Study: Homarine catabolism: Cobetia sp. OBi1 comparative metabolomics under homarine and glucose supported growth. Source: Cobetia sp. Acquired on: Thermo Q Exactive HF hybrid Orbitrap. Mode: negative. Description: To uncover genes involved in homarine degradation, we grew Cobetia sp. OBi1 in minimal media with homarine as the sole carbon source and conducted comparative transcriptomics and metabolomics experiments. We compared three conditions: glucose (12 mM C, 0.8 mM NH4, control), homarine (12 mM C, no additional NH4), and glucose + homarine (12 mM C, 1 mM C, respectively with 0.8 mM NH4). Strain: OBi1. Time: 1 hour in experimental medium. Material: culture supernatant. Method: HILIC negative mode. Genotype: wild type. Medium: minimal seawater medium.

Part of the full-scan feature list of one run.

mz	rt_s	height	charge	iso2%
292.192	421	6.2e4	-	-
141.001	422	2.2e5	-	-
301.684	422	1.2e5	-	-
305.680	422	7.8e4	-	-
303.682	423	1.2e5	-	-
255.882	423	1.0e5	-	-
212.018	423	8.3e4	-	-
224.763	423	8.1e4	-	-
330.862	424	4.3e5	-	-
142.917	424	3.8e5	-	-
169.849	424	8.3e4	-	-
339.000	424	8.2e4	-	-
225.089	424	6.0e4	-	-
131.084	425	2.1e5	-	-
410.838	425	9.3e4	-	-
227.610	425	8.9e4	-	-
241.073	425	5.7e4	-	-
140.919	426	3.3e5	-	-
340.998	426	9.0e4	-	-
221.155	427	7.9e4	-	-
256.880	427	7.3e4	-	-
253.884	428	8.9e4	-	-
167.851	428	6.1e4	-	-
188.093	429	9.7e4	-	-
331.862	429	7.9e4	-	-
239.095	430	1.0e5	-	-
195.983	430	9.9e4	-	-
187.062	432	7.9e4	-	-
336.899	432	7.8e4	-	-
110.043	432	5.8e4	-	-
89.023	433	1.9e5	-	-
178.997	433	9.2e4	-	-
415.029	435	5.8e4	-	-
111.937	435	5.3e4	-	-
152.002	436	6.9e4	-	-
200.997	436	5.6e4	-	-
136.040	437	5.0e4	-	-
136.051	440	3.6e5	-	-
66.009	440	2.1e5	-	-
157.051	440	2.1e5	-	-
